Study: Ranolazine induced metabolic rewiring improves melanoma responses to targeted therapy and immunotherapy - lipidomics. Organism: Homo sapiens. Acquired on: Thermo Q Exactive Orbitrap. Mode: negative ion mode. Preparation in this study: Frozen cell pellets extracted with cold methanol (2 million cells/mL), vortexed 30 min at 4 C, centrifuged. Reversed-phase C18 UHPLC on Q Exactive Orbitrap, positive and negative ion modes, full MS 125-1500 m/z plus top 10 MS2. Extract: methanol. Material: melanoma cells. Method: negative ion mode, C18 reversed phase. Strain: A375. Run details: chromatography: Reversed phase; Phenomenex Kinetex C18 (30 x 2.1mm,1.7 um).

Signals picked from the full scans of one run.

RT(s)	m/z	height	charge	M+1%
269	475.256	6.6e4	-	-
269	257.176	5.9e4	-	-
269	232.975	5.6e4	-	-
269	197.082	5.4e4	-	-
269	429.250	5.3e4	-	-
269	383.208	4.0e4	-	-
269	329.234	3.8e4	-	-
269	257.213	3.7e4	-	-
269	535.313	3.4e4	-	-
269	547.276	3.4e4	-	-
269	423.422	3.1e4	-	-
269	464.178	2.8e4	-	-
270	313.130	7.9e4	-	-
270	447.225	7.1e4	-	-
270	459.224	6.6e4	-	-
270	526.253	4.9e4	-	-
270	311.187	2.8e4	-	-
270	153.055	2.8e4	-	-
270	561.292	2.6e4	-	-
270	407.230	2.2e4	-	-
270	255.247	2.2e4	-	-
270	315.146	1.5e5	-	-
270	166.993	5.2e4	-	-
270	517.266	5.0e4	-	-
270	489.235	4.9e4	-	-
270	503.251	4.7e4	-	-
270	311.114	3.5e4	-	-
270	194.049	3.2e4	-	-
270	469.244	3.0e4	-	-
270	411.240	2.8e4	-	-
270	557.298	2.7e4	-	-
270	374.191	2.9e4	-	-
271	473.282	4.5e4	-	-
271	271.083	4.3e4	-	-
271	411.312	3.3e4	-	-
271	297.207	3.2e4	-	-
271	465.236	3.2e4	-	-
271	533.261	3.0e4	-	-
271	421.246	3.0e4	-	-
271	204.973	2.9e4	-	-
271	573.329	2.9e4	-	-
271	531.244	2.8e4	-	-
271	295.156	2.6e4	-	-
271	272.123	2.5e4	-	-
271	587.307	2.5e4	-	-
271	412.161	2.3e4	-	-
271	233.103	4.4e4	-	-
271	447.261	3.5e4	-	-
271	499.292	3.1e4	-	-
271	391.306	2.7e4	-	-
271	408.152	2.6e4	-	-
271	299.078	2.5e4	-	-
271	233.155	2.3e4	-	-
272	326.188	4.8e4	-	-
272	447.135	4.2e4	-	-
272	375.182	2.8e4	-	-
272	463.256	3.7e4	-	-
272	143.034	3.7e4	-	-
272	239.202	2.9e4	-	-
272	549.293	2.8e4	-	-
272	550.252	2.8e4	-	-
272	425.183	2.3e4	-	-
273	300.154	2.6e4	-	-
273	427.198	4.7e4	-	-
273	369.156	4.7e4	-	-
273	477.234	4.6e4	-	-
273	325.130	4.4e4	-	-
273	573.292	3.4e4	-	-
273	183.139	2.9e4	-	-
273	431.266	2.7e4	-	-
273	391.317	2.7e4	-	-
273	333.156	1.1e5	-	-
273	537.490	3.0e4	-	-
274	274.138	3.3e4	-	-
274	383.172	4.1e4	-	-
274	277.067	3.9e4	-	-
274	375.240	3.2e4	-	-
274	579.537	3.0e4	-	-
274	432.233	2.6e4	-	-
274	385.297	2.3e4	-	-
274	340.294	2.2e4	-	-
274	193.087	2.1e4	-	-
275	331.141	1.1e5	-	-
275	311.151	6.1e4	-	-
275	457.282	4.1e4	-	-
275	339.146	4.1e4	-	-
275	355.141	4.0e4	-	-
275	405.178	3.8e4	-	-
275	455.266	3.7e4	-	-
275	417.192	3.6e4	-	-
275	510.220	3.4e4	-	-
275	397.260	3.4e4	-	-
275	478.253	3.4e4	-	-
275	461.204	3.3e4	-	-
275	494.225	3.2e4	-	-
275	425.292	3.0e4	-	-
275	451.453	2.9e4	-	-
275	513.270	2.9e4	-	-
275	465.236	2.7e4	-	-
275	465.468	2.7e4	-	-
275	511.276	2.6e4	-	-
275	203.092	2.4e4	-	-
275	243.953	2.3e4	-	-
275	331.177	1.0e5	-	-
275	207.139	4.7e4	-	-
275	367.177	2.8e4	-	-
275	524.236	2.7e4	-	-
275	299.078	2.7e4	-	-
275	453.359	2.7e4	-	-
275	316.149	2.4e4	-	-
275	267.197	2.2e4	-	-
275	559.314	2.8e4	-	-
275	495.282	2.6e4	-	-
275	469.354	2.3e4	-	-
275	255.222	2.1e4	-	-
276	341.125	4.2e4	-	-
276	419.194	4.0e4	-	-
276	441.323	2.8e4	-	-
276	463.220	2.8e4	-	-
276	323.151	2.6e4	-	-
276	358.196	2.6e4	-	-
276	371.281	2.9e4	-	-
276	211.109	2.7e4	-	-
277	387.239	2.6e4	-	-
277	531.244	2.4e4	-	-
277	226.145	2.5e4	-	-
277	341.161	6.6e4	-	-
277	489.271	6.1e4	-	-
277	545.259	3.0e4	-	-
277	286.167	2.9e4	-	-
277	168.102	2.7e4	-	-
277	427.271	2.6e4	-	-
277	272.123	2.3e4	-	-
278	285.099	6.4e4	-	-
278	531.282	4.9e4	-	-
278	485.240	4.0e4	-	-
278	411.203	3.6e4	-	-
278	552.267	3.5e4	-	-
278	531.318	3.1e4	-	-
278	391.235	3.0e4	-	-
278	409.406	3.0e4	-	-
278	391.306	2.8e4	-	-
278	229.026	2.6e4	-	-
278	300.154	2.4e4	-	-
278	164.071	2.3e4	-	-
278	295.119	2.1e4	-	-
278	303.145	6.0e4	-	-
278	405.214	5.8e4	-	-
278	345.193	4.9e4	-	-
278	292.062	4.3e4	-	-
278	377.219	4.1e4	-	-
278	253.145	3.6e4	-	-
278	216.096	3.0e4	-	-
278	367.250	2.6e4	-	-
278	250.145	2.6e4	-	-
278	301.130	1.0e5	-	-
278	288.031	8.3e4	-	-
278	417.177	5.1e4	-	-
278	535.277	2.9e4	-	-
278	551.308	2.7e4	-	-
278	425.292	2.6e4	-	-
278	533.353	2.3e4	-	-
279	437.241	4.4e4	-	-
279	153.103	3.9e4	-	-
279	319.140	3.8e4	-	-
279	512.236	3.2e4	-	-
279	223.145	3.1e4	-	-
280	506.224	2.6e4	-	-
280	387.203	1.3e5	1	20
280	401.183	7.8e4	-	-
280	183.037	6.0e4	-	-
280	361.151	4.8e4	-	-
280	491.288	4.3e4	-	-
280	393.214	3.5e4	-	-
280	335.172	3.1e4	-	-
280	301.144	2.9e4	-	-
280	279.234	2.8e4	-	-
280	216.124	2.6e4	-	-
280	513.308	2.5e4	-	-
280	201.149	2.4e4	-	-
280	292.026	3.7e4	-	-
280	492.209	2.8e4	-	-
280	415.271	2.5e4	-	-
280	633.620	2.5e4	-	-
280	181.086	2.5e4	-	-
280	272.123	2.4e4	-	-
281	229.181	3.1e4	-	-
281	415.162	2.9e4	-	-
281	316.149	2.3e4	-	-
281	375.167	7.6e4	-	-
281	413.292	3.3e4	-	-
281	427.307	3.2e4	-	-
281	363.167	3.1e4	-	-
281	431.266	2.8e4	-	-
281	304.087	2.5e4	-	-
281	391.317	2.5e4	-	-
281	589.323	2.2e4	-	-
281	343.249	3.2e4	-	-
281	273.171	3.0e4	-	-
281	347.136	2.8e4	-	-
281	295.119	2.1e4	-	-
282	259.083	6.0e4	-	-
282	329.125	5.8e4	-	-
282	303.109	5.6e4	-	-
282	231.124	4.4e4	-	-
282	241.072	3.4e4	-	-
282	512.236	3.0e4	-	-
282	389.147	2.1e4	-	-
282	201.113	1.1e5	-	-
282	229.072	4.5e4	-	-
282	189.040	3.9e4	-	-
282	247.119	3.8e4	-	-
282	371.135	3.3e4	-	-
282	403.162	3.1e4	-	-
282	385.297	2.7e4	-	-
282	357.265	2.7e4	-	-
282	129.018	2.5e4	-	-
283	225.927	1.2e5	-	-
283	317.125	7.6e4	-	-
283	404.105	7.4e4	-	-
283	360.240	6.6e4	-	-
283	275.114	5.4e4	-	-
283	261.098	5.0e4	-	-
283	301.093	3.7e4	-	-
283	191.858	3.1e4	-	-
283	315.218	3.0e4	-	-
283	277.130	2.8e4	-	-
283	203.056	2.7e4	-	-
283	209.949	1.2e5	-	-
283	213.077	1.0e5	-	-
283	377.086	5.1e4	-	-
283	247.893	3.2e4	-	-
283	198.908	3.1e4	-	-
283	289.094	2.9e4	-	-
283	257.067	2.4e4	-	-
284	159.065	7.6e4	-	-
284	231.944	4.9e4	-	-
284	217.878	3.6e4	-	-
284	244.897	3.4e4	-	-
284	192.856	3.4e4	-	-
284	401.131	2.6e4	-	-
284	146.863	2.2e4	-	-
284	221.067	2.0e4	-	-
284	470.152	1.9e4	-	-
284	190.859	5.5e4	-	-
284	192.958	3.7e4	-	-
284	238.969	3.5e4	-	-
284	136.891	3.5e4	-	-
284	245.067	3.4e4	-	-
284	144.865	3.2e4	-	-
284	1430.016	3.1e4	1	73
284	337.237	2.8e4	-	-
284	258.024	2.6e4	-	-
284	211.929	2.4e4	-	-
284	313.093	2.2e4	-	-
284	222.952	2.1e4	-	-
284	201.025	1.5e5	-	-
284	219.978	6.4e4	-	-
284	173.081	6.1e4	-	-
284	202.987	5.3e4	-	-
284	159.978	4.6e4	-	-
284	247.083	3.8e4	-	-
284	203.023	3.1e4	-	-
284	237.951	3.0e4	-	-
284	203.092	2.8e4	-	-
284	210.931	2.7e4	-	-
284	189.076	2.6e4	-	-
284	175.061	2.5e4	-	-
284	174.954	2.2e4	-	-
284	185.911	2.1e4	-	-
285	243.953	9.6e4	-	-
285	160.973	3.7e4	-	-
285	1403.998	2.6e4	-	-
285	185.045	2.1e4	-	-
285	143.990	9.5e4	-	-
285	223.020	8.8e4	-	-
285	141.052	6.8e4	-	-
285	181.937	4.7e4	-	-
285	299.007	4.5e4	-	-
285	145.050	4.1e4	-	-
285	127.000	3.0e4	-	-
285	288.898	3.0e4	-	-
285	131.034	2.5e4	-	-
285	171.027	2.0e4	-	-
285	291.008	2.0e4	-	-
285	165.027	1.7e4	-	-
285	168.002	9.4e4	-	-
285	305.024	7.8e4	-	-
285	200.945	6.0e4	-	-
285	387.027	4.7e4	-	-
285	282.949	3.4e4	-	-
285	305.060	1.6e4	-	-
285	160.978	1.3e4	-	-
286	744.556	1.6e4	-	-
286	174.001	1.7e4	-	-
287	198.897	3.1e4	-	-
287	846.622	1.3e4	-	-
287	750.544	1.1e4	-	-
287	189.113	1.0e4	-	-
287	276.875	2.1e4	-	-
287	469.030	1.7e4	-	-
288	818.593	5.8e4	1	38
288	283.167	3.7e4	-	-
288	844.608	3.7e4	1	45
288	885.550	2.7e4	1	51
288	482.255	2.1e4	-	-
288	228.160	2.0e4	-	-
288	816.577	2.0e4	1	64
288	742.540	1.8e4	-	-
288	842.593	1.8e4	-	-
288	269.151	1.6e4	-	-
288	286.166	1.1e4	-	-
288	228.124	1.1e4	-	-
288	198.113	1.1e4	-	-
288	197.093	9.8e3	-	-
288	328.985	2.0e4	-	-
288	196.901	1.7e4	-	-
288	161.081	1.6e4	-	-
288	285.923	1.5e4	-	-
288	748.529	1.5e4	-	-
288	872.640	1.5e4	-	-
288	223.145	1.3e4	-	-
288	155.082	1.1e4	-	-
288	297.207	1.2e4	-	-
288	427.019	1.1e4	-	-
289	788.546	1.5e5	1	48
289	838.560	2.3e4	-	-
289	786.530	2.3e4	1	51
289	246.981	1.7e4	-	-
289	345.016	1.7e4	-	-
289	834.529	1.7e4	-	-
289	309.280	1.7e4	-	-
289	482.757	1.5e4	2	90
289	181.098	1.4e4	-	-
289	212.129	1.3e4	-	-
289	251.129	1.2e4	-	-
289	153.066	1.2e4	-	-
289	255.247	3.3e4	-	-
289	836.546	2.8e4	1	46
289	760.514	2.5e4	1	43
289	174.113	1.1e4	-	-
290	812.546	1.7e4	-	-
290	127.075	9.1e3	-	-
290	445.354	2.3e4	-	-
290	280.237	1.2e4	-	-
290	186.113	1.2e4	-	-
290	223.097	9.2e3	-	-
290	293.213	8.8e3	-	-
290	419.329	7.0e4	1	16
290	410.988	1.7e4	-	-
290	283.281	1.6e4	-	-
290	331.959	9.7e3	-	-
291	364.961	1.7e4	-	-
291	152.034	1.1e4	-	-
291	387.276	1.1e4	-	-
291	325.311	1.0e4	-	-
291	774.531	1.0e4	-	-
292	230.977	1.0e4	-	-
292	399.239	7.5e3	-	-
293	361.260	2.5e4	-	-
293	341.270	1.0e4	-	-
293	392.300	8.2e3	-	-
294	367.935	9.5e3	-	-
295	404.273	1.0e4	-	-
295	389.311	1.7e4	-	-
295	225.025	6.7e3	-	-
296	184.061	6.6e3	-	-
296	226.145	7.4e3	-	-
